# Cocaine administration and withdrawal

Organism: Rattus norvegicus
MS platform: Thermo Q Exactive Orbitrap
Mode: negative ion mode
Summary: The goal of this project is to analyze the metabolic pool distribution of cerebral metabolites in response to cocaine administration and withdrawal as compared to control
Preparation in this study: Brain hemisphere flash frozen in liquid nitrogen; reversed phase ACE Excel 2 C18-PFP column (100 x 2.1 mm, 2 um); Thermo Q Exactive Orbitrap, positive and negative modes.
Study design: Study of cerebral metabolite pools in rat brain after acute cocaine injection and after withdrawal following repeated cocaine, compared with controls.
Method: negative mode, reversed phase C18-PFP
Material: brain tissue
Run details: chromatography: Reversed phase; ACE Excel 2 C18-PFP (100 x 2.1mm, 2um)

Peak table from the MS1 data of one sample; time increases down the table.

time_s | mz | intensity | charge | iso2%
330 | 775.6 | 8.5e3 | - | -
330 | 785.7 | 8.0e3 | - | -
330 | 497.1 | 6.5e3 | - | -
330 | 708.6 | 6.2e3 | - | -
330 | 387.3 | 5.8e3 | - | -
330 | 364.2 | 5.8e3 | - | -
330 | 914.2 | 2.2e4 | 1 | -
330 | 221.2 | 1.6e4 | - | -
330 | 799.0 | 1.5e4 | - | -
330 | 842.5 | 1.2e4 | - | -
330 | 631.7 | 1.1e4 | - | -
330 | 990.7 | 9.9e3 | 1 | -
330 | 974.6 | 6.6e3 | - | -
330 | 598.4 | 6.2e3 | - | -
331 | 916.4 | 3.1e4 | - | -
331 | 339.3 | 3.1e4 | - | -
331 | 924.3 | 2.0e4 | - | -
331 | 688.7 | 1.8e4 | - | -
331 | 911.2 | 1.7e4 | - | -
331 | 973.0 | 1.5e4 | - | -
331 | 806.4 | 1.3e4 | - | -
331 | 958.0 | 1.3e4 | - | -
331 | 929.0 | 9.8e3 | - | -
331 | 164.2 | 8.5e3 | - | -
331 | 771.7 | 8.3e3 | - | -
331 | 699.5 | 8.3e3 | - | -
331 | 533.6 | 7.5e3 | - | -
331 | 316.0 | 7.1e3 | - | -
331 | 866.6 | 6.9e3 | - | -
331 | 907.7 | 6.8e3 | - | -
331 | 405.6 | 6.0e3 | - | -
331 | 807.7 | 3.7e4 | - | -
331 | 870.2 | 2.3e4 | - | -
331 | 897.4 | 1.9e4 | - | -
331 | 922.4 | 1.8e4 | - | -
331 | 795.6 | 1.7e4 | - | -
331 | 129.0 | 1.6e4 | - | -
331 | 619.7 | 1.5e4 | - | -
331 | 373.3 | 1.4e4 | - | -
331 | 237.3 | 1.3e4 | - | -
331 | 945.8 | 1.2e4 | - | -
331 | 979.9 | 1.2e4 | - | -
331 | 643.3 | 8.0e3 | - | -
331 | 881.1 | 7.3e3 | - | -
331 | 605.6 | 6.9e3 | - | -
331 | 564.7 | 6.2e3 | - | -
331 | 845.8 | 2.9e4 | - | -
331 | 869.5 | 2.5e4 | - | -
331 | 372.3 | 2.3e4 | - | -
331 | 931.7 | 2.0e4 | - | -
331 | 905.1 | 1.7e4 | - | -
331 | 844.4 | 1.5e4 | - | -
331 | 936.2 | 1.1e4 | - | -
331 | 493.7 | 9.4e3 | - | -
331 | 993.8 | 9.3e3 | - | -
331 | 867.4 | 8.5e3 | - | -
331 | 277.4 | 8.4e3 | - | -
331 | 804.8 | 8.1e3 | - | -
331 | 745.9 | 6.8e3 | - | -
331 | 421.2 | 6.4e3 | - | -
331 | 266.3 | 6.3e3 | - | -
331 | 167.1 | 5.8e3 | - | -
332 | 917.2 | 3.1e4 | - | -
332 | 850.4 | 3.0e4 | 1 | -
332 | 383.3 | 1.9e4 | - | -
332 | 532.7 | 1.9e4 | - | -
332 | 671.6 | 1.5e4 | - | -
332 | 327.3 | 1.1e4 | - | -
332 | 909.5 | 9.8e3 | - | -
332 | 603.2 | 9.1e3 | - | -
332 | 747.5 | 8.3e3 | - | -
332 | 201.1 | 7.6e3 | - | -
332 | 982.6 | 6.5e3 | - | -
332 | 382.1 | 3.2e4 | - | -
332 | 892.5 | 3.0e4 | - | -
332 | 941.7 | 3.0e4 | - | -
332 | 651.6 | 2.5e4 | - | -
332 | 956.5 | 2.1e4 | - | -
332 | 912.3 | 2.0e4 | - | -
332 | 917.5 | 1.7e4 | - | -
332 | 325.3 | 1.7e4 | 1 | -
332 | 929.5 | 1.6e4 | - | -
332 | 783.6 | 1.5e4 | - | -
332 | 341.3 | 1.3e4 | - | -
332 | 981.0 | 1.1e4 | - | -
332 | 933.7 | 1.0e4 | - | -
332 | 960.8 | 1.0e4 | - | -
332 | 678.0 | 9.2e3 | - | -
332 | 591.9 | 9.0e3 | - | -
332 | 728.7 | 8.6e3 | - | -
332 | 397.1 | 8.6e3 | - | -
332 | 977.9 | 8.0e3 | - | -
332 | 921.1 | 7.3e3 | - | -
332 | 935.3 | 6.4e3 | - | -
332 | 702.8 | 6.3e3 | - | -
333 | 896.1 | 2.5e4 | - | -
333 | 855.5 | 1.5e4 | - | -
333 | 854.4 | 1.4e4 | - | -
333 | 113.0 | 1.2e4 | - | -
333 | 340.9 | 1.2e4 | - | -
333 | 499.5 | 1.1e4 | - | -
333 | 414.9 | 1.0e4 | - | -
333 | 668.6 | 1.0e4 | - | -
333 | 711.7 | 8.3e3 | - | -
333 | 944.2 | 7.8e3 | - | -
333 | 752.8 | 7.5e3 | - | -
333 | 159.0 | 6.7e3 | - | -
333 | 348.6 | 6.5e3 | - | -
333 | 892.1 | 2.4e4 | - | -
333 | 819.7 | 9.6e3 | - | -
333 | 700.6 | 7.7e3 | - | -
333 | 337.2 | 6.2e3 | - | -
333 | 433.3 | 1.9e4 | - | -
333 | 958.6 | 1.8e4 | - | -
333 | 663.7 | 1.5e4 | - | -
333 | 460.5 | 1.5e4 | - | -
333 | 977.4 | 1.1e4 | - | -
333 | 406.8 | 8.9e3 | - | -
333 | 757.8 | 7.5e3 | - | -
333 | 623.6 | 7.1e3 | - | -
333 | 566.3 | 6.4e3 | - | -
333 | 400.9 | 6.1e3 | - | -
333 | 524.4 | 5.6e3 | - | -
334 | 717.5 | 3.4e4 | - | -
334 | 843.5 | 1.9e4 | - | -
334 | 690.9 | 1.3e4 | - | -
334 | 305.4 | 1.2e4 | - | -
334 | 671.9 | 8.8e3 | - | -
334 | 381.4 | 7.4e3 | - | -
334 | 410.7 | 7.4e3 | - | -
334 | 158.1 | 6.4e3 | - | -
334 | 938.2 | 3.6e4 | - | -
334 | 952.9 | 3.0e4 | - | -
334 | 930.6 | 2.5e4 | - | -
334 | 394.6 | 2.5e4 | - | -
334 | 651.5 | 2.4e4 | - | -
334 | 940.2 | 2.4e4 | - | -
334 | 745.1 | 1.9e4 | - | -
334 | 678.7 | 1.9e4 | 1 | -
334 | 978.8 | 1.9e4 | - | -
334 | 520.4 | 1.7e4 | 1 | -
334 | 969.5 | 1.3e4 | - | -
334 | 940.9 | 1.3e4 | - | -
334 | 87.0 | 1.3e4 | - | -
334 | 852.5 | 1.1e4 | - | -
334 | 537.0 | 1.1e4 | - | -
334 | 183.1 | 1.1e4 | - | -
334 | 411.3 | 9.2e3 | - | -
334 | 408.8 | 8.7e3 | - | -
334 | 389.2 | 8.2e3 | - | -
334 | 655.7 | 8.2e3 | - | -
334 | 223.1 | 7.6e3 | - | -
334 | 712.6 | 7.3e3 | - | -
334 | 984.8 | 6.4e3 | - | -
335 | 963.9 | 3.8e4 | 1 | -
335 | 956.9 | 3.5e4 | - | -
335 | 416.4 | 3.1e4 | - | -
335 | 963.0 | 3.1e4 | - | -
335 | 789.5 | 2.9e4 | - | -
335 | 353.4 | 2.8e4 | - | -
335 | 430.4 | 2.3e4 | - | -
335 | 431.2 | 2.2e4 | 1 | -
335 | 878.8 | 1.9e4 | - | -
335 | 184.1 | 1.8e4 | - | -
335 | 482.4 | 1.7e4 | - | -
335 | 837.3 | 1.5e4 | - | -
335 | 765.5 | 1.5e4 | - | -
335 | 906.0 | 1.4e4 | 1 | -
335 | 856.2 | 1.4e4 | - | -
335 | 951.6 | 1.0e4 | - | -
335 | 613.7 | 1.0e4 | - | -
335 | 588.8 | 1.0e4 | - | -
335 | 555.6 | 9.6e3 | - | -
335 | 506.5 | 8.8e3 | - | -
335 | 879.5 | 7.6e3 | - | -
335 | 407.8 | 6.0e3 | - | -
335 | 869.7 | 3.5e4 | - | -
335 | 143.1 | 2.3e4 | - | -
335 | 690.4 | 2.2e4 | - | -
335 | 882.3 | 2.2e4 | - | -
335 | 986.4 | 2.2e4 | - | -
335 | 942.1 | 2.0e4 | - | -
335 | 474.4 | 1.9e4 | - | -
335 | 572.2 | 1.7e4 | - | -
335 | 379.5 | 1.5e4 | - | -
335 | 685.1 | 1.4e4 | - | -
335 | 171.1 | 1.3e4 | - | -
335 | 814.9 | 1.3e4 | - | -
335 | 594.7 | 1.2e4 | - | -
335 | 536.5 | 8.9e3 | - | -
335 | 137.0 | 7.3e3 | - | -
335 | 304.4 | 7.1e3 | - | -
335 | 695.8 | 6.5e3 | - | -
335 | 883.5 | 2.6e4 | - | -
335 | 970.7 | 2.1e4 | - | -
335 | 796.6 | 2.1e4 | - | -
335 | 959.1 | 2.1e4 | - | -
335 | 797.7 | 1.9e4 | - | -
335 | 423.4 | 1.7e4 | - | -
335 | 479.6 | 1.5e4 | - | -
